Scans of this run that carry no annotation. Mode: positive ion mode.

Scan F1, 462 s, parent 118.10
strong (>30%): 58.065 59.074 72.937
medium (5-30%): 55.933 71.929 89.938
weak (<5%): 76.933

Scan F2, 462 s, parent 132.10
strong (>30%): 55.934 71.928 72.932 72.938 73.936 89.940 90.902
medium (5-30%): 62.927 62.933 86.094 90.940 102.952

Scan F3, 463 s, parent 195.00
strong (>30%): 163.070 177.091
medium (5-30%): 55.053 91.053 93.069 95.050 121.066 131.084
weak (<5%): 77.035

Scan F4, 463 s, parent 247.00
strong (>30%): 211.132
medium (5-30%): 147.116 157.101 165.125 175.109 193.124 229.140
weak (<5%): 81.070 91.053 105.069 119.085

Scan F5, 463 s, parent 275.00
strong (>30%): 86.032
medium (5-30%): 107.048 125.094 215.085

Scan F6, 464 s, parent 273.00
strong (>30%): 123.078 151.077 151.110 169.087 197.120 255.161
medium (5-30%): 81.069 113.056 130.041

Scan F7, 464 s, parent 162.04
strong (>30%): 73.028 116.073
weak (<5%): 55.935

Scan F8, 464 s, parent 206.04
strong (>30%): 131.049 160.098

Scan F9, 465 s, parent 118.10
strong (>30%): 58.065 59.073 71.929 72.937
medium (5-30%): 55.934 76.931 89.937

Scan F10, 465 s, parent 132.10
strong (>30%): 62.931 71.927 72.935 73.935 89.939 90.902 113.948
medium (5-30%): 86.100 90.942 103.954

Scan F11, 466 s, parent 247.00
strong (>30%): 211.131
medium (5-30%): 147.116 157.098 165.127 175.111 193.119 193.130 229.144
weak (<5%): 79.055 81.071 91.053 119.084 157.053 201.079 229.126

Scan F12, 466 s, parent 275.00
strong (>30%): 86.031 189.028 257.108

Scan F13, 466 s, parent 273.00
strong (>30%): 91.053 123.079 133.099 151.113 197.067 211.043 237.139 255.111 255.159
medium (5-30%): 55.054 125.040 146.054 197.112 209.055

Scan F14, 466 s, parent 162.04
strong (>30%): 73.028
medium (5-30%): 70.064 116.071
weak (<5%): 134.094 135.098

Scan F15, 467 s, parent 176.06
strong (>30%): 91.055

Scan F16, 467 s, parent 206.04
strong (>30%): 55.933 73.026

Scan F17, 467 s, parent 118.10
strong (>30%): 58.065 71.929 72.936
medium (5-30%): 55.933 59.072 89.937
weak (<5%): 56.051

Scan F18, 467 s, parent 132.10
strong (>30%): 72.935 73.936 90.903
medium (5-30%): 55.933 62.928 62.981 69.069 71.928 89.937 90.939 102.032 103.961
weak (<5%): 56.933

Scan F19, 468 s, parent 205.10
strong (>30%): 91.050 118.064 146.060 188.073
medium (5-30%): 171.946

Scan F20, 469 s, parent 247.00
strong (>30%): 91.052 120.077 174.131 211.127 211.140 229.146 229.152
medium (5-30%): 67.055 81.072 113.036 147.120 185.113 229.101

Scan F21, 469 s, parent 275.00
strong (>30%): 159.978 171.099 257.096 257.163
medium (5-30%): 199.029 239.082

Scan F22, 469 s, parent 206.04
strong (>30%): 146.889 188.070
medium (5-30%): 150.022

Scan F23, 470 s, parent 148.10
strong (>30%): 61.929
medium (5-30%): 148.103

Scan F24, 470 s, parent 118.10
strong (>30%): 58.064 72.937
medium (5-30%): 55.933 59.071 59.931 71.927 76.930 89.938

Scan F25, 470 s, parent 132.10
strong (>30%): 72.936 73.938 90.902
medium (5-30%): 55.934 62.927 71.928 72.928 86.099 89.937 90.941 103.955 113.959 132.096
weak (<5%): 56.933 89.946

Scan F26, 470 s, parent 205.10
strong (>30%): 96.960 117.063 118.057 121.033
medium (5-30%): 118.067 187.080

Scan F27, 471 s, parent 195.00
strong (>30%): 125.059 136.050 149.073 163.075 165.063
medium (5-30%): 79.054 93.071 95.045 131.085 135.079 177.057 177.124

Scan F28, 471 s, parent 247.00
strong (>30%): 123.134 148.090

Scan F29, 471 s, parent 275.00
strong (>30%): 123.078 125.087 170.091 257.168
medium (5-30%): 79.053 82.072 93.073 95.083 124.081 126.063 128.869 130.062 141.093 151.072 151.077 152.079 153.080 159.972 169.082 169.102 171.091 171.099 188.098 189.106 230.118
weak (<5%): 96.095

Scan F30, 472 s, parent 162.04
strong (>30%): 73.027 116.068
medium (5-30%): 70.070 91.054 98.959 144.066

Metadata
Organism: Mus musculus
Mass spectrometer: ABI Sciex 5600 TripleTOF
Preparation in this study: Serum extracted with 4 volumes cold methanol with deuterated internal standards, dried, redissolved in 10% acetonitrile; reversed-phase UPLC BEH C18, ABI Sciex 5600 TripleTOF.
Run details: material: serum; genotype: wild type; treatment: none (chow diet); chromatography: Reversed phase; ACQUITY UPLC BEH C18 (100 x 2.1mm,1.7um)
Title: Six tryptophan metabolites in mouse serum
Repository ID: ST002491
